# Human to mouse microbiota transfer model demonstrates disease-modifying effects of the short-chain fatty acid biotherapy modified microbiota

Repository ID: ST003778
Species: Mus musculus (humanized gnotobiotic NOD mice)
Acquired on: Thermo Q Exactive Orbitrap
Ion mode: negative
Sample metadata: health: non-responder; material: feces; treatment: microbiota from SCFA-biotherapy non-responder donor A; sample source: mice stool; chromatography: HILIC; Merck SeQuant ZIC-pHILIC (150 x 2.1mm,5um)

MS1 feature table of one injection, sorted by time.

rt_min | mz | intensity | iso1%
14.22 | 294.0830 | 9.7e5 | -
14.22 | 207.9918 | 9.2e5 | -
14.23 | 281.1252 | 1.4e6 | 15
14.23 | 269.1138 | 1.1e6 | -
14.23 | 311.1226 | 5.1e5 | -
14.23 | 314.0863 | 3.4e5 | -
14.25 | 485.1495 | 3.6e5 | -
14.25 | 251.0225 | 2.6e5 | -
14.26 | 157.0139 | 5.3e5 | -
14.26 | 209.0662 | 4.3e5 | -
14.26 | 170.0455 | 4.0e5 | -
14.28 | 293.0990 | 1.2e6 | 15
14.28 | 489.3020 | 5.1e5 | -
14.28 | 245.0429 | 4.3e5 | -
14.28 | 401.1195 | 3.2e5 | -
14.28 | 295.0918 | 2.5e5 | -
14.29 | 218.0101 | 5.9e5 | -
14.29 | 392.1932 | 5.6e5 | 23
14.29 | 319.1145 | 4.7e5 | -
14.29 | 275.0538 | 3.6e5 | -
14.32 | 250.0930 | 1.8e6 | 11
14.32 | 96.9696 | 1.7e6 | -
14.32 | 98.9667 | 8.0e5 | -
14.32 | 203.0559 | 5.6e5 | -
14.32 | 331.1496 | 3.9e5 | -
14.32 | 131.0459 | 3.6e5 | -
14.32 | 250.0386 | 2.7e5 | -
14.34 | 218.0666 | 2.6e6 | 9
14.34 | 487.3047 | 1.4e6 | 34
14.34 | 206.0568 | 1.3e6 | 12
14.34 | 198.0241 | 4.5e5 | -
14.34 | 412.0910 | 2.5e5 | -
14.34 | 295.0471 | 2.5e5 | -
14.35 | 274.1289 | 2.1e6 | -
14.35 | 329.1038 | 6.1e5 | -
14.35 | 377.0848 | 2.8e5 | -
14.37 | 237.1241 | 6.5e5 | -
14.37 | 320.0439 | 4.3e5 | -
14.37 | 464.2142 | 2.8e5 | -
14.38 | 237.0612 | 7.5e5 | -
14.38 | 171.0296 | 4.0e5 | -
14.38 | 314.0549 | 3.3e5 | -
14.40 | 449.1288 | 5.6e5 | 26
14.40 | 306.1381 | 3.7e5 | -
14.41 | 203.0670 | 2.4e6 | 7
14.41 | 328.0883 | 6.8e5 | -
14.41 | 201.1241 | 5.3e5 | -
14.41 | 261.0610 | 3.8e5 | -
14.41 | 237.0071 | 3.4e5 | -
14.41 | 471.1841 | 3.0e5 | -
14.41 | 277.1403 | 2.9e5 | -
14.43 | 256.0936 | 5.6e5 | 26
14.43 | 174.0768 | 4.2e5 | -
14.44 | 173.0452 | 1.3e6 | -
14.44 | 216.0508 | 1.0e6 | -
14.44 | 197.0320 | 6.1e5 | -
14.46 | 187.0246 | 3.9e5 | -
14.46 | 124.0071 | 2.6e5 | -
14.49 | 121.0293 | 5.5e5 | -
14.49 | 215.1145 | 3.1e5 | -
14.49 | 259.0705 | 2.6e5 | -
14.51 | 356.1454 | 9.2e5 | -
14.51 | 315.0711 | 9.0e5 | -
14.51 | 267.0290 | 5.5e5 | -
14.51 | 430.1571 | 3.8e5 | -
14.51 | 306.0834 | 2.6e5 | -
14.52 | 118.0508 | 2.3e6 | -
14.52 | 230.0666 | 1.3e6 | 15
14.52 | 404.1779 | 6.8e5 | 22
14.52 | 123.0612 | 5.5e5 | -
14.52 | 145.0504 | 4.9e5 | -
14.52 | 243.0618 | 4.7e5 | -
14.52 | 162.0487 | 4.1e5 | -
14.54 | 165.0190 | 2.3e6 | 11
14.54 | 217.0286 | 1.8e6 | -
14.54 | 278.0878 | 7.8e5 | -
14.54 | 466.1181 | 6.5e5 | -
14.54 | 238.0385 | 5.3e5 | -
14.54 | 226.0830 | 4.1e5 | -
14.54 | 163.0731 | 3.0e5 | -
14.54 | 298.1141 | 2.7e5 | -
14.55 | 419.1306 | 8.2e5 | -
14.55 | 210.0403 | 4.6e5 | -
14.55 | 146.0652 | 3.6e5 | -
14.57 | 255.0507 | 8.6e5 | -
14.57 | 201.0394 | 7.1e5 | -
14.57 | 239.0769 | 6.2e5 | -
14.57 | 227.0228 | 5.0e5 | -
14.57 | 432.1498 | 3.0e5 | -
14.57 | 483.1336 | 2.5e5 | -
14.58 | 89.0242 | 2.2e6 | -
14.58 | 415.1703 | 8.5e5 | -
14.58 | 340.1492 | 4.3e5 | -
14.58 | 367.1040 | 3.6e5 | -
14.58 | 155.0652 | 3.3e5 | -
14.60 | 285.0283 | 1.5e6 | -
14.60 | 248.0771 | 9.1e5 | -
14.60 | 271.0453 | 7.1e5 | -
14.60 | 260.0768 | 6.3e5 | -
14.60 | 216.0358 | 5.2e5 | -
14.60 | 221.0777 | 4.1e5 | -
14.61 | 164.0714 | 1.1e6 | 14
14.61 | 358.1616 | 2.7e5 | -
14.61 | 290.1239 | 2.6e5 | -
14.61 | 502.2035 | 2.5e5 | -
14.63 | 270.0610 | 1.1e6 | -
14.63 | 153.0166 | 3.9e5 | -
14.63 | 368.0975 | 3.8e5 | -
14.63 | 215.0218 | 3.7e5 | -
14.63 | 299.0778 | 2.5e5 | -
14.64 | 271.1292 | 7.5e5 | -
14.64 | 205.0713 | 6.4e5 | -
14.64 | 311.0557 | 5.1e5 | -
14.66 | 314.1352 | 1.4e6 | -
14.66 | 425.1669 | 4.3e5 | -
14.66 | 317.1826 | 3.6e5 | -
14.66 | 225.0612 | 3.0e5 | -
14.67 | 225.0071 | 1.2e6 | -
14.67 | 245.0287 | 2.5e5 | -
14.69 | 202.0830 | 1.9e6 | -
14.69 | 223.1085 | 1.4e6 | 14
14.69 | 277.0559 | 4.0e5 | -
14.69 | 446.1773 | 2.5e5 | -
14.70 | 204.0509 | 1.6e6 | -
14.70 | 187.1084 | 9.3e5 | -
14.70 | 249.0971 | 4.5e5 | -
14.70 | 416.1184 | 4.2e5 | -
14.72 | 227.1034 | 2.3e6 | -
14.72 | 200.0561 | 2.0e6 | -
14.72 | 244.0820 | 7.8e5 | -
14.72 | 222.9913 | 7.6e5 | -
14.72 | 173.0564 | 6.3e5 | -
14.72 | 211.0821 | 2.7e5 | -
14.73 | 299.0404 | 9.8e5 | -
14.73 | 276.0719 | 4.8e5 | -
14.73 | 161.0559 | 4.5e5 | -
14.73 | 132.0664 | 3.5e5 | -
14.76 | 90.9711 | 1.1e6 | -
14.76 | 247.0459 | 4.6e5 | -
14.78 | 316.1149 | 9.3e5 | -
14.78 | 321.0717 | 5.5e5 | -
14.78 | 92.0473 | 3.2e5 | -
14.78 | 194.0383 | 2.6e5 | -
14.79 | 259.0819 | 6.4e5 | -
14.79 | 315.1307 | 5.0e5 | -
14.79 | 279.0176 | 4.2e5 | -
14.79 | 244.0452 | 3.9e5 | -
14.81 | 349.1606 | 3.2e5 | -
14.82 | 291.0714 | 3.2e5 | -
14.82 | 312.1199 | 3.1e5 | -
14.82 | 272.1244 | 3.0e5 | -
14.82 | 344.0972 | 2.7e5 | -
14.82 | 325.0344 | 2.7e5 | -
14.84 | 88.0402 | 1.9e6 | -
14.84 | 280.0917 | 7.4e5 | -
14.84 | 346.1125 | 5.1e5 | -
14.84 | 153.0553 | 4.2e5 | -
14.84 | 185.0565 | 3.2e5 | -
14.85 | 234.0615 | 9.7e5 | -
14.85 | 232.0456 | 7.3e5 | -
14.85 | 329.0861 | 6.3e5 | -
14.85 | 231.0981 | 4.7e5 | -
14.85 | 280.0488 | 3.2e5 | -
14.85 | 404.1301 | 2.6e5 | -
14.87 | 152.0594 | 2.5e6 | -
14.87 | 199.0609 | 1.2e6 | -
14.87 | 222.0438 | 1.0e6 | -
14.87 | 181.0138 | 9.3e5 | -
14.87 | 290.0700 | 7.0e5 | -
14.87 | 246.0610 | 6.2e5 | -
14.87 | 224.0672 | 5.6e5 | -
14.87 | 204.0874 | 3.3e5 | -
14.87 | 208.0202 | 3.2e5 | -
14.87 | 292.1331 | 2.9e5 | -
14.88 | 304.1028 | 1.9e6 | -
14.88 | 335.1455 | 1.5e6 | 13
14.88 | 415.1823 | 1.1e6 | 24
14.88 | 297.1451 | 8.1e5 | -
14.88 | 241.0020 | 6.7e5 | -
14.88 | 202.0031 | 6.5e5 | -
14.88 | 257.1250 | 6.1e5 | -
14.88 | 315.0818 | 5.1e5 | -
14.88 | 228.0509 | 3.1e5 | -
14.88 | 270.1092 | 3.1e5 | -
14.88 | 317.0869 | 2.5e5 | -
14.88 | 488.1596 | 2.5e5 | -
14.90 | 102.0558 | 1.1e6 | -
14.90 | 286.0595 | 1.0e6 | -
14.90 | 146.0577 | 6.8e5 | -
14.90 | 146.0361 | 6.1e5 | -
14.90 | 348.0908 | 4.5e5 | -
14.90 | 408.1502 | 4.4e5 | -
14.90 | 300.0844 | 3.9e5 | -
14.90 | 147.0430 | 3.4e5 | -
14.91 | 326.1088 | 7.2e5 | -
14.91 | 297.0824 | 4.6e5 | -
14.91 | 186.0263 | 4.1e5 | -
14.91 | 146.0257 | 3.9e5 | -
14.91 | 94.0295 | 3.3e5 | -
14.91 | 137.0241 | 3.1e5 | -
